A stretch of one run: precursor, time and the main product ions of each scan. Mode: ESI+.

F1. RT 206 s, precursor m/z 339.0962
mz: 91.0556, 119.0481, 145.0323, 147.0437, 148.0484, 163.0396, 165.0555, 177.0548, 178.0572
rel_int: 2, 10, 3, 100, 12, 11, 3, 6, 2

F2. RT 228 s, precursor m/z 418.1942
mz: 121.0974, 125.0483, 149.0967, 150.1027, 180.0662, 198.0776, 216.0788, 354.1910, 382.1918, 402.2279
rel_int: 9, 13, 100, 15, 17, 18, 8, 8, 5, 5

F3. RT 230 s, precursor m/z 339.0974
mz: 91.0552, 111.0416, 117.0331, 119.0510, 145.0292, 147.0433, 148.0479, 163.0391, 164.0426, 177.0579
rel_int: 3, 2, 2, 6, 6, 100, 9, 19, 3, 12

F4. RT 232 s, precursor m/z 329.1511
mz: 79.0542, 81.0338, 81.0690, 85.0307, 93.0704, 97.0271, 107.0495, 109.0274, 111.0470, 121.1020, 122.1059, 149.0969, 150.0979, 167.1059
rel_int: 12, 13, 27, 9, 22, 11, 11, 8, 13, 24, 10, 100, 16, 15

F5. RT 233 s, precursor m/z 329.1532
mz: 69.0322, 79.0549, 81.0704, 85.0274, 93.0690, 109.0277, 111.0449, 121.1019, 125.0619, 127.0344, 149.0972, 150.0992, 167.1052, 293.1339
rel_int: 8, 9, 20, 10, 34, 9, 16, 32, 10, 8, 100, 9, 19, 15

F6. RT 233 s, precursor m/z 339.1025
mz: 91.0568, 109.0266, 119.0498, 145.0295, 147.0442, 148.0458, 163.0396, 164.0411, 165.0520, 177.0538, 178.0519
rel_int: 2, 4, 7, 3, 100, 10, 22, 7, 3, 16, 4

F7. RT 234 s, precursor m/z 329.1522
mz: 79.0513, 81.0348, 81.0709, 85.0302, 93.0334, 93.0691, 97.0286, 107.0481, 111.0449, 121.1023, 149.0971, 150.0951, 167.1062, 293.1359
rel_int: 8, 15, 21, 28, 12, 41, 8, 7, 13, 37, 100, 8, 18, 9

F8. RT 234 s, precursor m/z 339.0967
mz: 83.0468, 85.0280, 95.0671, 117.0338, 119.0487, 139.0365, 145.0293, 147.0437, 148.0483, 149.0512, 163.0380, 164.0410, 165.0556, 177.0563
rel_int: 2, 3, 2, 2, 9, 2, 7, 100, 11, 2, 22, 8, 2, 8

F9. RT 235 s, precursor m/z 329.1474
mz: 69.0326, 79.0522, 81.0320, 81.0691, 93.0347, 93.0699, 97.0263, 109.0308, 111.0443, 121.1029, 145.0443, 149.0969, 150.0989, 167.1010
rel_int: 16, 20, 11, 28, 10, 38, 10, 11, 18, 33, 8, 100, 16, 13

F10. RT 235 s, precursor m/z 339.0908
mz: 83.0485, 93.0706, 111.0498, 117.0322, 119.0467, 145.0301, 147.0445, 148.0468, 163.0398, 163.0733, 164.0418, 165.0557, 177.0520, 254.9458
rel_int: 2, 3, 2, 3, 6, 6, 100, 15, 27, 6, 9, 3, 10, 2

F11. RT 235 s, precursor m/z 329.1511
mz: 79.0531, 81.0327, 81.0697, 85.0275, 93.0691, 99.0451, 107.0835, 109.0295, 111.0443, 121.1011, 149.0970, 150.0980, 167.1131, 293.1491
rel_int: 6, 5, 13, 7, 11, 4, 4, 8, 7, 24, 100, 11, 6, 5

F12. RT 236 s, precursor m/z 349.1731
mz: 69.0330, 79.0528, 81.0704, 93.0708, 105.0675, 111.0422, 121.0317, 121.1008, 129.0561, 147.0641, 149.0960, 150.0974, 167.1144, 293.1535
rel_int: 3, 3, 17, 7, 2, 6, 3, 11, 4, 3, 100, 9, 4, 3

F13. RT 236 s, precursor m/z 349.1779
mz: 69.0341, 73.0329, 79.0550, 81.0693, 82.0706, 85.0276, 93.0692, 111.0441, 121.1014, 145.0665, 149.0959, 150.1025, 167.1073, 311.1335
rel_int: 5, 3, 3, 17, 3, 3, 13, 5, 12, 3, 100, 10, 6, 2

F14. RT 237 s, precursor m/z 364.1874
mz: 81.0704, 93.0706, 95.0869, 111.0456, 121.1036, 127.0436, 149.0979, 150.0990, 167.1078, 168.1112, 293.1435, 311.1478, 312.1504, 329.1626
rel_int: 22, 6, 5, 9, 15, 8, 100, 12, 22, 8, 23, 16, 6, 14

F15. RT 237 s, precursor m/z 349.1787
mz: 69.0355, 79.0555, 81.0330, 81.0691, 93.0702, 94.0738, 99.0469, 121.1021, 122.1009, 147.0688, 149.0957, 150.1001, 151.0990, 167.1096
rel_int: 5, 3, 3, 21, 19, 3, 3, 22, 5, 3, 100, 16, 5, 5

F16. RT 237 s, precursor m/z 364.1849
mz: 81.0705, 85.0257, 93.0699, 121.1013, 127.0425, 149.0968, 150.0995, 167.1058, 237.0769, 293.1351, 294.1416, 311.1484, 311.1958, 329.1585
rel_int: 31, 7, 8, 25, 10, 100, 14, 64, 7, 36, 14, 17, 10, 24

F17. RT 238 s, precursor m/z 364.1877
mz: 81.0687, 93.0683, 109.0331, 111.0439, 121.1021, 127.0387, 149.0967, 150.0984, 167.1068, 237.0782, 293.1382, 311.1520, 312.1523, 329.1613
rel_int: 24, 8, 6, 8, 16, 6, 100, 12, 47, 7, 32, 24, 11, 16

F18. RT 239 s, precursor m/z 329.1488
mz: 69.0343, 79.0564, 81.0700, 85.0279, 93.0362, 93.0710, 111.0446, 121.1028, 122.1075, 125.0600, 127.0362, 149.0959, 150.1001, 167.1072
rel_int: 6, 5, 16, 9, 9, 25, 18, 30, 5, 6, 6, 100, 12, 11

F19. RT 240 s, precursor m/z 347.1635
mz: 69.0320, 79.0537, 81.0695, 83.0506, 93.0705, 109.0256, 111.0466, 121.1032, 125.0583, 139.1098, 149.0967, 150.1002, 167.1106, 293.1317
rel_int: 3, 4, 23, 4, 7, 4, 5, 16, 3, 3, 100, 8, 11, 4

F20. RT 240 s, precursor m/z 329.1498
mz: 79.0527, 81.0316, 81.0709, 85.0293, 93.0331, 93.0699, 109.0245, 111.0444, 121.1008, 127.0398, 149.0960, 150.0985, 167.1064, 293.1414
rel_int: 5, 9, 16, 9, 5, 20, 6, 15, 31, 5, 100, 11, 8, 5

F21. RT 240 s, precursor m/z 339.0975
mz: 91.0578, 119.0489, 139.0398, 145.0276, 147.0441, 148.0478, 163.0400, 164.0417, 165.0537, 177.0556, 178.0585
rel_int: 3, 4, 2, 7, 100, 9, 10, 5, 5, 18, 4

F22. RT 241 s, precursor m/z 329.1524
mz: 69.0343, 79.0558, 81.0347, 81.0693, 85.0289, 93.0345, 93.0697, 99.0417, 111.0441, 121.1020, 122.1039, 149.0961, 150.0973, 167.1064
rel_int: 7, 11, 11, 24, 10, 8, 35, 6, 16, 21, 10, 100, 23, 12

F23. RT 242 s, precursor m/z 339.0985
mz: 91.0532, 117.0307, 119.0493, 145.0288, 147.0447, 148.0486, 163.0399, 164.0395, 165.0534, 177.0552, 178.0556
rel_int: 3, 3, 7, 7, 100, 9, 11, 4, 4, 24, 3

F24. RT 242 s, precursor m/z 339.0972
mz: 91.0539, 119.0497, 135.0442, 145.0286, 147.0436, 148.0463, 163.0421, 165.0774, 177.0548
rel_int: 3, 5, 2, 8, 100, 9, 14, 3, 24

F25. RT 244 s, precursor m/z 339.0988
mz: 91.0526, 119.0516, 145.0266, 147.0445, 148.0473, 163.0404, 164.0413, 165.0508, 177.0540, 178.0552
rel_int: 4, 9, 4, 100, 8, 11, 4, 2, 16, 3

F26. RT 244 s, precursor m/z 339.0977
mz: 119.0482, 145.0250, 147.0446, 148.0483, 163.0395, 165.0553, 177.0544
rel_int: 9, 5, 100, 11, 10, 2, 10

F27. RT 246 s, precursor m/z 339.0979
mz: 119.0477, 147.0444, 148.0489, 163.0419, 164.0421, 165.0535, 177.0569
rel_int: 11, 100, 12, 7, 2, 2, 3

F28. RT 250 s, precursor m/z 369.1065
mz: 145.0295, 146.0298, 149.0554, 159.1006, 177.0546, 178.0600
rel_int: 16, 5, 5, 6, 100, 21

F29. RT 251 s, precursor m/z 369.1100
mz: 117.0293, 141.0187, 145.0314, 146.0276, 177.0549, 178.0566, 196.0983
rel_int: 3, 3, 17, 3, 100, 17, 3

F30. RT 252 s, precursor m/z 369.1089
mz: 89.0414, 118.0609, 145.0288, 175.1221, 177.0553, 178.0595, 179.0997, 195.0680
rel_int: 2, 2, 22, 2, 100, 13, 2, 2

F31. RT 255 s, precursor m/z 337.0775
mz: 65.0386, 91.0547, 95.0515, 117.0333, 119.0527, 135.0422, 145.0271, 147.0432, 148.0482, 163.0386, 164.0463, 165.0479, 177.0573, 181.0447
rel_int: 2, 2, 4, 2, 5, 5, 13, 95, 6, 100, 11, 2, 4, 2

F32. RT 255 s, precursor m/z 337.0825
mz: 84.0548, 89.0402, 111.0451, 117.0310, 119.0502, 135.0442, 139.0386, 145.0269, 147.0434, 148.0476, 163.0394, 164.0423, 165.0364, 177.0627
rel_int: 2, 2, 3, 5, 8, 8, 2, 11, 85, 3, 100, 12, 3, 6

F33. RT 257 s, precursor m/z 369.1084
mz: 117.0324, 145.0286, 149.0589, 177.0550, 178.0579
rel_int: 2, 18, 3, 100, 11

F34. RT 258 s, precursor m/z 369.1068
mz: 117.0335, 145.0292, 177.0550, 178.0591
rel_int: 2, 19, 100, 11

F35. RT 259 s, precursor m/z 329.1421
mz: 65.0423, 79.0551, 81.0347, 81.0697, 85.0272, 93.0306, 93.0702, 109.0261, 121.1023, 127.0415, 139.1115, 149.0953, 150.0988, 167.1082
rel_int: 9, 11, 12, 23, 8, 7, 28, 9, 19, 7, 8, 100, 21, 16

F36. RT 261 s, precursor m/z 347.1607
mz: 79.0551, 81.0695, 85.0280, 93.0331, 93.0703, 94.0715, 109.0275, 111.0496, 121.1009, 131.0824, 149.0965, 150.0993, 167.1079, 293.1402
rel_int: 9, 21, 14, 7, 12, 5, 6, 7, 21, 5, 100, 15, 18, 11

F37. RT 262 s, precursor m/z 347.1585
mz: 79.0559, 81.0701, 85.0289, 93.0334, 93.0699, 95.0912, 111.0443, 121.1012, 125.0578, 127.0375, 149.0965, 150.1012, 167.1084, 293.1363
rel_int: 3, 23, 8, 3, 13, 3, 10, 20, 3, 3, 100, 6, 13, 11

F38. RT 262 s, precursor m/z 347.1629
mz: 79.0558, 81.0336, 81.0692, 85.0284, 93.0318, 93.0711, 109.0245, 111.0445, 121.1005, 122.1036, 149.0962, 150.0990, 167.1071, 293.1365
rel_int: 6, 6, 26, 11, 4, 10, 4, 8, 20, 4, 100, 16, 25, 6

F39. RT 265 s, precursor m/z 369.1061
mz: 117.0330, 145.0281, 146.0325, 177.0548, 178.0576
rel_int: 3, 22, 2, 100, 11

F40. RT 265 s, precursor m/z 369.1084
mz: 117.0330, 145.0283, 177.0546, 178.0572
rel_int: 3, 22, 100, 11

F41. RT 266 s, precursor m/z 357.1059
mz: 85.0280, 145.0279, 177.0551, 178.0580, 179.0579, 321.0945
rel_int: 2, 22, 100, 14, 2, 3

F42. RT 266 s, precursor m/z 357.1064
mz: 81.0342, 117.0346, 145.0283, 177.0548, 178.0594, 321.0893
rel_int: 2, 4, 16, 100, 10, 3

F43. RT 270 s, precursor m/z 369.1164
mz: 117.0324, 145.0279, 177.0548, 178.0583
rel_int: 3, 21, 100, 13

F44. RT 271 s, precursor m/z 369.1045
mz: 117.0322, 145.0274, 177.0544, 178.0576
rel_int: 3, 16, 100, 11

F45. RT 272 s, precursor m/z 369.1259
mz: 117.0322, 145.0291, 177.0547, 178.0571
rel_int: 2, 20, 100, 11

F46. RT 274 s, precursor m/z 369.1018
mz: 117.0333, 145.0283, 177.0541, 178.0580
rel_int: 3, 20, 100, 12

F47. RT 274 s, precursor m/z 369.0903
mz: 117.0349, 145.0289, 146.0283, 177.0550, 178.0574
rel_int: 2, 14, 2, 100, 12

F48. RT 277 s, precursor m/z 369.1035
mz: 117.0331, 145.0288, 146.0314, 177.0546, 178.0577
rel_int: 3, 19, 2, 100, 12

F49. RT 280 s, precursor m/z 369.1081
mz: 117.0327, 145.0279, 177.0548, 178.0586
rel_int: 3, 17, 100, 11

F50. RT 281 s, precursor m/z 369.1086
mz: 145.0283, 177.0549, 178.0577
rel_int: 20, 100, 11

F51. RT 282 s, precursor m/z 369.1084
mz: 117.0353, 145.0285, 177.0547, 178.0583
rel_int: 2, 21, 100, 11

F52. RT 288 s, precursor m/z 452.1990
mz: 79.0590, 81.0667, 93.0624, 105.0429, 141.0336, 149.0963, 150.0999, 167.1054, 177.0637, 223.1279, 241.1457, 242.1636, 273.2216
rel_int: 10, 6, 4, 4, 8, 100, 12, 13, 6, 9, 46, 10, 4

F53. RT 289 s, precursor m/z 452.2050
mz: 81.0718, 125.0970, 141.0220, 149.0967, 150.1003, 159.0341, 167.1059, 177.0565, 223.1375, 241.1429, 242.1464, 325.1255
rel_int: 4, 5, 10, 100, 13, 5, 9, 10, 6, 53, 20, 4

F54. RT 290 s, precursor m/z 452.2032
mz: 81.0686, 93.0546, 121.1045, 131.0366, 141.0184, 149.0963, 150.1062, 159.0260, 167.1079, 177.0553, 241.1448, 242.1447, 259.1486, 325.1241
rel_int: 4, 3, 4, 2, 7, 100, 12, 3, 8, 4, 27, 7, 2, 5

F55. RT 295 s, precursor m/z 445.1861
mz: 81.0702, 85.0267, 97.0290, 99.0444, 121.1052, 139.1140, 145.0269, 149.0976, 150.0976, 167.1053, 177.0555, 178.0623, 293.1424, 311.1725
rel_int: 11, 6, 8, 14, 12, 8, 7, 100, 6, 25, 63, 8, 14, 8

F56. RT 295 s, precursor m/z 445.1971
mz: 79.0570, 81.0703, 93.0658, 99.0427, 117.0515, 121.1022, 125.0566, 129.0547, 149.0959, 150.1017, 167.1100, 177.0564, 178.0575, 293.1405
rel_int: 7, 15, 6, 7, 10, 8, 6, 6, 100, 8, 18, 56, 8, 8

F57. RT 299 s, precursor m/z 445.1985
mz: 81.0701, 85.0259, 93.0722, 99.0443, 121.1029, 127.0382, 149.0960, 150.0996, 167.1051, 177.0554, 209.1176, 237.0703, 293.1362, 311.1517
rel_int: 18, 5, 6, 20, 16, 7, 100, 10, 14, 6, 4, 3, 3, 4

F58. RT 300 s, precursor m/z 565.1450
mz: 379.0814, 409.0899, 427.1075, 428.1093, 445.1097, 457.1069, 469.1143, 481.1187, 493.1118, 499.1247, 511.1273, 512.1232, 529.1388, 547.1442
rel_int: 47, 65, 100, 24, 43, 28, 34, 39, 30, 53, 71, 23, 59, 52

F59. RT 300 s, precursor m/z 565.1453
mz: 379.0816, 397.0898, 409.0930, 427.1017, 445.1062, 457.1130, 469.1157, 481.1189, 493.1146, 499.1322, 511.1233, 529.1380, 547.1437, 548.1438
rel_int: 38, 38, 86, 100, 43, 38, 39, 36, 29, 36, 70, 70, 43, 30

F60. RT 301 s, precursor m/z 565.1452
mz: 379.0799, 409.0909, 427.1003, 428.1083, 445.1086, 457.1128, 469.1102, 481.1140, 499.1297, 511.1218, 512.1215, 529.1317, 530.1434, 547.1494
rel_int: 37, 78, 100, 25, 29, 34, 48, 32, 29, 61, 23, 65, 31, 48

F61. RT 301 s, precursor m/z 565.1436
mz: 379.0861, 397.0912, 409.0894, 427.1003, 445.1117, 457.1170, 469.1113, 481.1170, 493.1175, 499.1238, 511.1224, 512.1196, 529.1329, 547.1415
rel_int: 25, 29, 85, 100, 43, 27, 36, 33, 26, 35, 78, 30, 57, 55

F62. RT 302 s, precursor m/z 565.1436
mz: 379.0815, 391.0800, 409.0929, 410.0922, 427.1030, 428.1057, 445.1188, 457.1121, 481.1176, 493.1105, 511.1226, 512.1223, 529.1347, 547.1435
rel_int: 39, 29, 70, 28, 100, 31, 32, 25, 41, 25, 81, 25, 77, 56

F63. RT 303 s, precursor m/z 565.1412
mz: 391.0852, 409.0930, 410.0832, 427.1011, 428.1044, 445.1155, 457.1077, 481.1149, 493.1127, 499.1224, 511.1207, 512.1180, 529.1345, 547.1447
rel_int: 22, 74, 19, 100, 19, 30, 25, 19, 22, 28, 48, 18, 54, 47

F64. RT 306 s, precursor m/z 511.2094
mz: 109.0807, 121.0964, 123.0536, 127.0390, 147.0433, 149.0974, 150.0994, 165.0559, 167.1069, 183.0689, 293.1345, 311.1501, 312.1536, 493.2034
rel_int: 7, 12, 17, 12, 10, 100, 15, 13, 8, 9, 20, 51, 12, 8

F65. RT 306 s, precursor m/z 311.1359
mz: 69.0327, 79.0540, 80.0818, 85.0279, 93.0699, 117.0323, 118.0510, 121.0993, 145.0267, 149.0556, 149.0973, 177.0540, 178.0614, 196.0751
rel_int: 8, 12, 6, 8, 20, 6, 6, 16, 42, 9, 29, 100, 11, 6

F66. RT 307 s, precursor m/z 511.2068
mz: 81.0706, 111.0392, 121.1017, 127.0387, 149.0948, 150.1044, 165.0523, 165.0891, 167.1193, 184.0563, 293.1375, 311.1500, 312.1512, 313.1483
rel_int: 6, 7, 9, 5, 100, 8, 8, 7, 15, 6, 15, 30, 6, 7

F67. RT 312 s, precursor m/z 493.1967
mz: 93.0703, 123.0463, 147.0815, 149.0953, 150.0990, 165.0612, 166.0561, 167.1050, 195.0936, 285.1493, 293.1388, 311.1495, 313.1550, 331.1521
rel_int: 9, 15, 11, 100, 17, 20, 9, 17, 8, 8, 22, 24, 12, 7

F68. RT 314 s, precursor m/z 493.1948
mz: 93.0713, 109.0274, 121.1025, 123.0429, 147.0800, 149.0956, 150.0991, 165.0558, 167.1029, 183.0643, 267.1326, 285.1437, 293.1371, 311.1544
rel_int: 10, 7, 10, 10, 7, 100, 13, 17, 8, 11, 15, 7, 15, 23

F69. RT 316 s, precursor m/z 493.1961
mz: 79.0549, 93.0692, 97.0237, 109.0260, 127.0393, 147.0788, 149.0952, 150.1021, 165.0577, 167.1032, 293.1333, 295.1360, 311.1531, 313.1404
rel_int: 11, 13, 10, 12, 10, 16, 100, 13, 17, 26, 27, 10, 19, 13

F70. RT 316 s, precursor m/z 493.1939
mz: 121.0981, 123.0425, 131.0828, 137.0575, 147.0819, 149.0960, 150.1010, 165.0542, 183.0686, 293.1377, 311.1528, 312.1535, 313.1418, 331.1514
rel_int: 9, 20, 9, 9, 12, 100, 12, 9, 10, 17, 25, 7, 9, 8

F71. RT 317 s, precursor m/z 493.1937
mz: 85.0303, 93.0687, 123.0450, 127.0372, 147.0816, 149.0950, 150.1010, 165.0563, 167.1089, 183.0625, 293.1371, 293.1808, 311.1505, 331.1473
rel_int: 15, 13, 19, 10, 10, 100, 14, 15, 15, 14, 27, 18, 31, 12

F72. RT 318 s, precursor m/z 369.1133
mz: 111.0490, 117.0331, 145.0330, 149.0609, 150.0669, 151.1566, 177.0560, 178.0559
rel_int: 3, 3, 21, 6, 3, 3, 100, 14

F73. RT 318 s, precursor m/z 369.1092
mz: 117.0334, 145.0295, 177.0547, 178.0572, 266.0901
rel_int: 3, 24, 100, 11, 3

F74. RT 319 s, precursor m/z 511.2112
mz: 93.0732, 111.0421, 121.1030, 123.0449, 127.0391, 149.0960, 150.0991, 165.0553, 167.1068, 183.0684, 293.1384, 294.1497, 311.1497, 312.1522
rel_int: 6, 4, 6, 5, 6, 100, 15, 10, 17, 6, 21, 3, 32, 8

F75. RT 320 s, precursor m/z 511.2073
mz: 93.0697, 97.0265, 111.0411, 121.1023, 123.0430, 149.0959, 150.1006, 165.0539, 167.1063, 183.0655, 293.1379, 294.1379, 311.1479, 312.1441
rel_int: 8, 4, 4, 7, 5, 100, 10, 8, 19, 3, 20, 6, 32, 7

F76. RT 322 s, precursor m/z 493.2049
mz: 79.0546, 93.0697, 111.0426, 123.0455, 147.0788, 149.0974, 150.0982, 165.0550, 167.1057, 293.1341, 311.1496, 312.1593, 331.1600, 433.1707
rel_int: 11, 10, 9, 14, 16, 100, 18, 25, 21, 31, 37, 11, 10, 11

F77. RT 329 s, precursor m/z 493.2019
mz: 69.0338, 93.0696, 121.1022, 123.0452, 147.0875, 149.0959, 165.0528, 167.1080, 183.0652, 285.1450, 293.1440, 311.1473, 313.1443, 331.1526
rel_int: 8, 8, 13, 15, 7, 100, 12, 19, 10, 10, 19, 36, 8, 10

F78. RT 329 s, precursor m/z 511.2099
mz: 93.0686, 97.0290, 111.0424, 121.0972, 123.0423, 127.0390, 149.0958, 150.1006, 165.0554, 167.1077, 183.0658, 293.1367, 311.1459, 312.1542
rel_int: 9, 3, 3, 8, 6, 4, 100, 8, 7, 18, 7, 26, 31, 6

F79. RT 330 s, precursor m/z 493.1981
mz: 93.0716, 121.1041, 123.0459, 147.0810, 149.0973, 150.1004, 165.0571, 167.1095, 183.0704, 285.1507, 293.1360, 311.1497, 312.1494, 313.1458
rel_int: 9, 7, 14, 8, 100, 17, 18, 18, 14, 9, 25, 33, 9, 12

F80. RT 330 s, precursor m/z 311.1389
mz: 69.0334, 79.0547, 81.0328, 91.0544, 93.0691, 97.0279, 107.0498, 109.0284, 111.0443, 121.1010, 145.0269, 149.0965, 167.1099, 177.0551
rel_int: 15, 30, 24, 13, 79, 12, 14, 21, 17, 43, 11, 100, 9, 23

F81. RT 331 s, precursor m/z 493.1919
mz: 69.0319, 91.0541, 93.0703, 121.0997, 123.0441, 149.0960, 150.0991, 165.0524, 167.1048, 183.0650, 293.1378, 311.1475, 329.1559, 331.1513
rel_int: 7, 6, 8, 10, 10, 100, 9, 15, 22, 9, 15, 41, 6, 7

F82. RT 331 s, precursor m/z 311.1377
mz: 69.0326, 77.0358, 79.0545, 81.0338, 81.0674, 85.0280, 93.0320, 93.0701, 105.0681, 109.0284, 111.0426, 121.1010, 149.0969, 167.1033
rel_int: 11, 12, 17, 22, 11, 11, 10, 51, 9, 15, 11, 49, 100, 13

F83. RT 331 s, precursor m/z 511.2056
mz: 85.0275, 93.0694, 121.1009, 123.0423, 137.0604, 145.0476, 149.0960, 150.0994, 165.0541, 167.1046, 183.0641, 293.1368, 311.1495, 312.1532
rel_int: 4, 6, 6, 8, 4, 4, 100, 16, 9, 21, 6, 28, 38, 6

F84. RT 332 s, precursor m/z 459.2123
mz: 91.0567, 93.0673, 121.0966, 147.0449, 149.0952, 149.1302, 150.0992, 161.0526, 167.1077, 275.1216, 285.1275, 293.1361, 311.1540
rel_int: 5, 5, 9, 9, 100, 14, 15, 5, 11, 4, 5, 14, 24

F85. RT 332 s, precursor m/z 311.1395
mz: 77.0392, 79.0540, 81.0322, 85.0284, 91.0557, 93.0701, 111.0447, 121.1021, 131.0854, 145.0252, 149.0969, 150.1010, 167.1080, 177.0532
rel_int: 11, 28, 34, 16, 11, 67, 11, 56, 13, 13, 100, 15, 12, 13

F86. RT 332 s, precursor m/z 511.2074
mz: 93.0701, 109.0267, 123.0424, 127.0386, 149.0957, 150.0991, 165.0530, 167.1068, 183.0639, 293.1365, 294.1405, 311.1487, 312.1537, 313.1493
rel_int: 6, 4, 7, 5, 100, 16, 7, 21, 5, 23, 4, 36, 6, 3

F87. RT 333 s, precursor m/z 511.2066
mz: 93.0685, 111.0456, 121.1041, 123.0432, 127.0382, 145.0522, 149.0966, 150.0989, 165.0543, 167.1082, 183.0662, 293.1389, 311.1482, 312.1584
rel_int: 5, 5, 6, 6, 3, 3, 100, 10, 7, 15, 5, 19, 28, 4

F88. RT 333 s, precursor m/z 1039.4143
mz: 149.0964, 167.1057, 311.1495, 312.1516, 329.1584, 475.2093, 493.2077, 511.2163, 621.3176, 657.2620, 658.2693, 675.2648, 676.2762, 693.3055
rel_int: 14, 14, 100, 17, 30, 16, 29, 31, 14, 28, 16, 55, 19, 16

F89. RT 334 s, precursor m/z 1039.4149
mz: 149.0948, 311.1508, 312.1577, 329.1620, 475.1953, 493.2100, 511.2209, 621.2764, 639.2569, 657.2533, 675.2690, 676.2667, 693.2731, 986.4128
rel_int: 21, 100, 16, 17, 15, 27, 18, 14, 13, 21, 45, 15, 17, 13

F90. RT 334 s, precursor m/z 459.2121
mz: 85.0251, 109.0238, 113.0651, 127.0367, 137.0616, 147.0426, 149.0962, 150.1019, 167.1053, 168.1150, 177.0562, 293.1380, 311.1499, 312.1633
rel_int: 5, 8, 4, 14, 4, 12, 100, 13, 19, 4, 4, 12, 30, 5

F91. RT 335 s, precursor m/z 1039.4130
mz: 147.0447, 149.0985, 275.1324, 311.1457, 312.1501, 329.1614, 475.1893, 493.2049, 511.2171, 621.2814, 657.2573, 675.2637, 676.2731, 693.2754
rel_int: 16, 21, 14, 100, 28, 28, 25, 50, 37, 18, 27, 47, 21, 25

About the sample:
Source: Eremophila youngii
Acquired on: micrOTOF-Q II
Setting: eremean
Phylogenetic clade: h3
Material: leaf extract
Data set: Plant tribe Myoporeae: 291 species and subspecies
